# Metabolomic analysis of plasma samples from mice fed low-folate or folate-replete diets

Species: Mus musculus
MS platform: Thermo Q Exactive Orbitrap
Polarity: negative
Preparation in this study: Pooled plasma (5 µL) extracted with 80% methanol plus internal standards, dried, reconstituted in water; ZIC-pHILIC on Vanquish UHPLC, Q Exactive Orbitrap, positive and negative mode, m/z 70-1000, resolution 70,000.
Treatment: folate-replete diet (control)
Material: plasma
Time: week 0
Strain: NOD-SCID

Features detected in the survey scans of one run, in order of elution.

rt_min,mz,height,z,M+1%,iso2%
4.36,453.200,6.7e4,-,-,-
4.36,158.083,5.3e4,-,-,-
4.36,162.024,4.8e4,-,-,-
4.38,174.078,1.1e5,-,-,-
4.38,200.003,1.1e5,-,-,-
4.38,243.099,4.9e4,-,-,-
4.38,203.112,3.3e4,-,-,-
4.40,303.073,2.7e5,-,-,-
4.40,319.068,8.2e4,-,-,-
4.40,188.987,4.6e4,-,-,-
4.40,603.050,3.7e4,-,-,-
4.40,167.837,3.1e4,-,-,-
4.42,188.036,6.1e4,-,-,-
4.42,484.304,4.1e4,-,-,-
4.44,78.986,3.3e4,-,-,-
4.44,409.025,3.0e4,-,-,-
4.46,119.050,7.3e4,-,-,-
4.46,387.167,5.5e4,-,-,-
4.46,304.076,4.3e4,-,-,-
4.46,223.077,3.7e4,-,-,-
4.46,197.155,3.1e4,-,-,-
4.48,202.109,3.3e5,-,-,-
4.48,130.051,1.7e5,-,-,-
4.48,220.937,7.9e4,-,-,-
4.48,320.896,6.1e4,-,-,-
4.48,77.970,3.1e4,-,-,-
4.48,234.008,3.1e4,-,-,-
4.50,151.007,1.6e5,-,-,-
4.50,341.089,3.9e4,-,-,-
4.50,140.979,3.5e4,-,-,-
4.50,310.903,3.1e4,-,-,-
4.52,200.093,3.6e5,1,13,-
4.52,216.108,5.4e4,-,-,-
4.54,185.013,6.3e4,-,-,-
4.56,187.062,9.8e4,-,-,-
4.56,227.129,5.6e4,-,-,-
4.60,195.034,6.7e4,-,-,-
4.60,297.918,3.5e4,-,-,-
4.62,202.073,1.2e5,-,-,-
4.62,256.156,6.8e4,-,-,-
4.62,322.078,3.8e4,-,-,-
4.64,110.976,1.5e5,-,-,-
4.64,148.052,4.2e4,-,-,-
4.64,136.052,3.2e4,-,-,-
4.66,392.070,4.6e4,-,-,-
4.68,400.056,9.1e4,1,22,-
4.68,99.009,5.4e4,-,-,-
4.70,275.936,3.5e4,-,-,-
4.70,164.058,3.0e4,-,-,-
4.72,221.031,7.0e4,-,-,-
4.74,188.093,3.2e5,-,-,-
4.74,110.036,3.7e4,-,-,-
4.74,122.025,3.4e4,-,-,-
4.76,129.020,1.9e5,-,-,-
4.78,174.057,6.1e4,-,-,-
4.80,224.057,1.8e5,-,-,-
4.82,144.031,3.5e4,-,-,-
4.86,197.959,5.2e4,-,-,-
4.86,194.046,5.1e4,-,-,-
4.86,358.188,3.8e4,-,-,-
4.88,94.978,3.2e4,-,-,-
4.88,188.057,3.0e4,-,-,-
4.90,164.064,4.1e4,-,-,-
4.90,281.151,3.6e4,-,-,-
4.92,147.067,7.8e4,-,-,-
4.92,201.089,5.0e4,-,-,-
4.94,425.014,7.0e4,-,-,-
4.94,156.103,4.9e4,-,-,-
4.94,88.041,4.1e4,-,-,-
4.94,287.198,3.6e4,-,-,-
4.94,329.021,3.2e4,-,-,-
4.96,84.951,8.7e4,-,-,-
4.96,417.962,3.4e4,-,-,-
4.96,93.002,3.2e4,-,-,-
4.96,239.113,3.0e4,-,-,-
4.98,82.954,2.7e5,-,-,-
4.98,327.025,8.2e4,-,-,-
4.98,265.045,4.7e4,-,-,-
5.00,243.063,2.8e5,1,11,-
5.00,408.142,2.6e5,1,22,-
5.00,351.134,1.6e5,1,26,-
5.00,361.161,1.3e5,-,-,-
5.00,188.987,9.8e4,-,-,-
5.00,375.161,7.2e4,-,-,-
5.00,279.040,6.2e4,-,-,-
5.00,254.073,6.2e4,-,-,-
5.00,410.089,5.8e4,-,-,-
5.00,214.092,4.3e4,-,-,-
5.00,177.077,3.8e4,-,-,-
5.00,174.093,3.5e4,-,-,-
5.02,418.168,1.2e5,-,-,-
5.02,283.142,8.4e4,-,-,-
5.02,204.065,7.1e4,-,-,-
5.02,306.059,3.6e4,-,-,-
5.02,214.109,3.6e4,-,-,-
5.02,206.998,3.4e4,-,-,-
5.04,156.076,1.3e5,-,-,-
5.04,167.018,3.1e4,-,-,-
5.05,173.096,2.9e5,-,-,-
5.05,425.121,5.1e4,-,-,-
5.05,416.015,3.4e4,-,-,-
5.07,348.065,2.4e5,1,12,-
5.07,135.046,1.1e5,-,-,-
5.07,410.159,8.9e4,-,-,-
5.07,355.017,6.3e4,-,-,-
5.07,363.003,3.3e4,-,-,-
5.09,163.062,3.0e5,-,-,-
5.09,244.120,3.3e4,-,-,-
5.09,166.076,3.2e4,-,-,-
5.11,245.078,3.3e5,-,-,-
5.11,163.041,5.6e4,-,-,-
5.11,267.060,4.8e4,-,-,-
5.11,224.094,3.2e4,-,-,-
5.11,427.030,3.1e4,-,-,-
5.15,264.001,6.5e4,-,-,-
5.17,167.035,4.8e4,-,-,-
5.17,326.126,4.4e4,-,-,-
5.17,219.172,3.9e4,-,-,-
5.17,246.082,3.4e4,-,-,-
5.17,474.844,3.3e4,-,-,-
5.19,263.024,1.5e5,-,-,-
5.19,159.086,1.3e5,-,-,-
5.19,144.067,4.9e4,-,-,-
5.23,180.064,5.8e4,-,-,-
5.25,142.051,1.8e5,-,-,-
5.25,175.025,4.2e4,-,-,-
5.27,326.089,5.0e4,-,-,-
5.29,117.037,7.2e4,-,-,-
5.29,104.044,6.2e4,-,-,-
5.29,332.049,6.0e4,-,-,-
5.29,312.073,3.8e4,-,-,-
5.31,443.033,1.6e5,1,20,-
5.31,123.045,4.2e4,-,-,-
5.31,310.903,3.9e4,-,-,-
5.33,91.040,2.1e5,-,-,-
5.33,256.120,7.9e4,-,-,-
5.33,281.126,4.9e4,-,-,-
5.33,521.010,4.7e4,-,-,-
5.37,386.195,4.0e4,-,-,-
5.39,215.129,1.8e5,1,13,-
5.39,133.051,1.3e5,-,-,-
5.39,358.881,7.6e4,-,-,-
5.41,226.084,1.2e5,-,-,-
5.41,309.120,3.6e4,-,-,-
5.45,380.864,3.1e4,-,-,-
5.47,467.142,5.2e4,-,-,-
5.49,619.053,3.6e4,-,-,-
5.51,155.947,5.5e4,-,-,-
5.51,94.984,3.8e4,-,-,-
5.53,336.073,1.5e5,-,-,-
5.53,411.091,7.3e4,-,-,-
5.53,94.982,7.2e4,-,-,-
5.53,833.524,6.6e4,-,-,-
5.53,459.295,3.5e4,-,-,-
5.55,202.109,3.0e5,1,8,-
5.55,887.567,1.2e5,1,47,-
5.55,827.410,4.9e4,-,-,-
5.55,146.061,4.8e4,-,-,-
5.55,336.049,4.4e4,-,-,-
5.55,135.971,4.3e4,-,-,-
5.55,619.303,3.5e4,-,-,-
5.55,376.073,3.3e4,-,-,-
5.57,125.900,1.6e5,-,-,-
5.57,292.892,7.0e4,-,-,-
5.57,419.012,6.3e4,-,-,-
5.57,343.065,5.5e4,-,-,-
5.57,279.164,3.4e4,-,-,-
5.57,292.768,3.1e4,-,-,-
5.59,160.062,3.4e5,-,-,-
5.59,353.035,3.0e5,-,-,-
5.59,212.835,1.9e5,-,-,-
5.59,103.015,1.4e5,-,-,-
5.59,265.149,1.1e5,-,-,-
5.59,180.034,8.4e4,-,-,-
5.59,204.088,7.3e4,-,-,-
5.59,328.156,6.3e4,-,-,-
5.59,156.945,5.4e4,-,-,-
5.59,325.185,5.1e4,-,-,-
5.59,381.044,5.1e4,-,-,-
5.59,859.539,4.9e4,-,-,-
5.59,232.120,4.1e4,-,-,-
5.59,215.083,4.0e4,-,-,-
5.59,164.036,3.4e4,-,-,-
5.59,203.870,3.0e4,-,-,-
5.61,826.408,3.5e5,-,-,-
5.61,335.045,2.5e5,-,-,-
5.61,206.997,1.2e5,-,-,-
5.61,225.796,1.2e5,-,-,-
5.61,136.101,9.3e4,-,-,-
5.61,292.141,7.4e4,-,-,-
5.61,239.093,6.3e4,-,-,-
5.61,317.052,5.7e4,-,-,-
5.61,208.935,4.9e4,-,-,-
5.61,170.083,4.5e4,-,-,-
5.61,386.183,4.5e4,-,-,-
5.61,338.897,4.4e4,-,-,-
5.61,205.868,3.7e4,-,-,-
5.61,167.054,3.4e4,-,-,-
5.63,89.005,1.4e5,-,-,-
5.63,337.899,1.0e5,-,-,-
